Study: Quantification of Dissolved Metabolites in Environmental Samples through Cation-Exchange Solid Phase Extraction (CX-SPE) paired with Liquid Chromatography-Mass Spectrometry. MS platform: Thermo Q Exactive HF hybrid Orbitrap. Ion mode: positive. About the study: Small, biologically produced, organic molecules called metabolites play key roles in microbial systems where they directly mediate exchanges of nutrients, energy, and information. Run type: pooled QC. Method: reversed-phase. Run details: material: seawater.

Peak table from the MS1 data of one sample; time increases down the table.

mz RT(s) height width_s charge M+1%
141.051 271 1.7e5 376 - -
232.170 271 9.1e4 3 - -
188.564 271 3.2e5 7 - -
144.138 271 2.5e5 5 - -
381.138 271 1.0e5 3 - -
370.075 272 2.0e5 3 1 21
177.055 272 1.6e5 5 - -
195.102 272 6.8e4 3 - -
115.076 273 7.6e4 11 - -
155.107 273 1.8e5 4 - -
195.099 273 8.2e4 3 - -
173.117 273 6.7e4 4 - -
109.102 273 3.0e5 4 - -
146.060 273 2.3e5 4 1 15
436.231 274 7.2e4 3 - -
594.370 274 2.0e5 3 1 33
534.313 274 1.7e5 2 1 23
236.222 274 1.3e5 5 - -
213.146 274 1.1e5 4 - -
182.191 275 7.6e4 4 - -
274.180 275 7.4e4 4 - -
153.110 275 9.7e4 7 - -
149.060 275 1.0e5 5 - -
170.027 276 3.1e5 4 1 12
175.546 276 9.7e4 3 - -
275.143 276 4.1e5 3 1 12
252.067 276 1.6e5 3 - -
196.059 277 6.4e4 3 - -
385.318 277 6.3e4 3 - -
188.564 277 3.1e5 6 - -
340.260 277 2.1e5 3 1 20
190.050 278 1.4e5 3 - -
184.133 278 8.0e4 4 - -
139.112 279 1.3e5 4 - -
157.122 279 1.1e5 4 - -
102.533 279 1.9e5 17 - -
182.129 280 1.3e5 4 - -
180.102 280 9.6e4 3 - -
244.100 280 1.7e5 3 1 15
161.060 281 1.2e5 4 - -
150.091 281 1.2e5 8 - -
175.546 281 7.3e4 3 - -
216.066 281 6.9e4 3 - -
230.085 282 4.7e5 3 - -
199.988 282 3.4e5 247 - -
163.039 282 1.0e5 3 - -
194.118 282 2.1e5 99 - -
242.175 282 1.2e5 3 - -
174.995 282 7.6e4 210 - -
197.117 282 4.1e5 3 1 12
134.071 283 1.2e5 3 - -
320.171 283 6.3e4 3 - -
472.534 283 6.2e4 3 - -
188.564 283 3.5e5 3 - -
121.029 284 1.2e5 3 - -
173.071 284 7.3e4 7 - -
164.060 284 1.0e5 3 - -
149.060 284 1.5e5 3 - -
287.197 284 1.1e5 3 - -
195.099 284 6.5e4 3 - -
188.563 285 2.9e5 2 - -
109.102 285 2.8e5 3 1 8
155.107 285 1.7e5 7 - -
198.055 285 1.4e5 3 - -
173.117 285 1.2e5 3 - -
130.065 285 8.5e4 4 - -
190.050 286 4.5e5 3 1 9
148.076 286 1.6e5 5 - -
102.533 286 2.1e5 12 - -
251.186 286 6.2e4 4 - -
188.564 287 3.3e5 2 - -
592.391 287 8.5e4 4 - -
547.333 287 9.3e4 3 1 30
91.055 288 3.4e5 4 1 8
165.074 288 8.9e4 3 - -
216.160 288 2.0e5 3 1 13
569.315 288 1.4e5 4 1 27
139.112 288 9.8e4 8 - -
157.122 288 8.4e4 4 - -
250.180 288 6.9e4 6 - -
161.060 289 1.1e5 4 - -
134.071 289 9.1e4 4 - -
201.112 289 7.1e4 4 - -
206.081 289 6.4e4 5 - -
342.080 289 1.1e5 2 - -
123.117 289 7.5e4 18 - -
107.086 290 1.3e5 15 - -
163.075 290 8.0e4 6 - -
350.082 290 6.2e4 3 - -
214.050 290 1.1e5 3 - -
147.044 291 6.6e4 3 - -
134.090 292 2.3e5 1 - -
578.339 292 7.8e4 2 - -
183.111 293 1.0e5 2 - -
190.050 293 2.1e5 3 1 12
214.180 293 9.5e4 35 - -
226.180 293 8.1e4 4 - -
151.558 294 3.5e5 3 2 15
160.060 294 3.4e5 3 2 14
333.119 294 8.4e4 4 - -
342.129 294 8.2e4 4 - -
266.061 294 7.8e4 4 - -
222.530 294 7.4e4 15 - -
237.083 294 1.6e5 4 2 21
220.589 294 1.0e5 2 - -
137.112 294 7.9e4 3 - -
143.066 294 7.5e4 4 - -
152.071 294 6.7e4 3 - -
307.085 294 6.4e4 4 - -
265.055 295 5.6e5 3 1 8
306.081 295 4.1e5 4 1 13
151.092 295 3.5e5 4 1 16
140.107 295 2.9e5 6 - -
122.089 295 2.9e5 3 - -
301.102 295 2.2e5 3 - -
139.547 295 2.0e5 4 - -
292.092 295 1.5e5 4 - -
296.052 295 1.4e5 4 - -
163.579 295 1.1e5 4 - -
440.171 295 9.9e4 3 1 34
200.076 295 9.6e4 2 - -
148.552 295 9.5e4 3 - -
483.097 295 8.4e4 2 - -
399.144 295 7.8e4 2 - -
279.207 295 7.6e4 3 - -
130.542 295 7.4e4 4 - -
172.146 295 3.0e5 4 1 11
172.070 295 1.8e5 4 2 20
132.078 295 7.6e4 4 - -
234.158 295 1.2e5 4 - -
222.532 295 6.6e4 8 - -
123.097 295 6.1e4 5 - -
193.131 296 5.5e5 4 1 10
150.552 296 1.6e5 3 - -
341.291 296 1.1e5 3 - -
372.250 296 1.0e5 2 - -
216.207 296 9.1e4 4 - -
150.085 296 8.0e4 4 - -
390.034 296 7.3e4 4 - -
262.165 296 6.3e4 4 - -
102.533 296 2.1e5 6 - -
166.592 296 8.2e4 5 - -
169.102 296 7.2e4 4 - -
141.107 296 1.9e5 3 - -
174.538 296 1.5e5 4 2 18
326.085 296 7.3e4 2 - -
127.112 296 6.8e4 3 - -
245.096 297 1.3e5 4 - -
480.258 297 8.3e4 3 1 39
273.127 297 5.9e5 4 1 14
250.051 297 3.0e5 4 - -
195.052 297 8.8e4 4 - -
274.202 297 7.6e4 3 - -
170.027 297 1.9e5 5 - -
140.101 297 7.8e4 4 - -
153.091 298 2.9e5 4 1 14
145.076 298 1.3e5 166 - -
133.065 298 7.3e4 6 - -
188.165 298 6.9e4 4 - -
102.533 298 2.4e5 3 - -
298.144 298 6.6e4 3 - -
328.100 298 6.2e4 3 - -
188.564 299 3.5e5 13 - -
149.060 299 1.7e5 4 - -
167.549 299 1.7e5 168 - -
177.055 300 3.8e5 4 1 11
164.067 301 3.7e5 55 - -
608.386 301 1.7e5 3 1 27
240.196 302 8.9e4 6 - -
254.118 302 8.0e4 3 - -
102.533 303 2.4e5 9 - -
326.254 303 1.9e5 6 - -
309.227 303 5.0e5 6 1 18
188.564 304 3.2e5 2 - -
354.285 304 1.5e5 7 1 22
331.209 304 4.5e5 7 - -
329.194 304 9.1e4 5 - -
324.238 304 7.4e4 5 - -
188.564 305 3.2e5 3 - -
288.196 305 7.8e4 6 - -
332.213 305 7.5e4 6 - -
149.023 307 5.6e5 3 1 8
225.196 307 9.4e4 28 - -
196.059 307 7.7e4 3 - -
195.065 307 7.2e4 4 - -
230.085 307 2.0e5 4 - -
284.058 307 6.1e4 3 - -
155.060 307 4.8e5 3 2 15
175.573 307 3.1e5 3 2 15
268.086 307 3.0e5 3 1 13
221.060 307 2.7e5 3 1 10
309.112 307 2.1e5 3 1 16
125.096 307 1.3e5 3 - -
189.112 308 2.8e5 3 1 9
171.102 308 2.6e5 3 - -
152.017 308 1.9e5 8 - -
162.091 308 2.1e5 3 1 13
288.160 308 7.9e4 56 - -
155.053 309 2.9e5 6 - -
210.205 309 1.6e5 21 - -
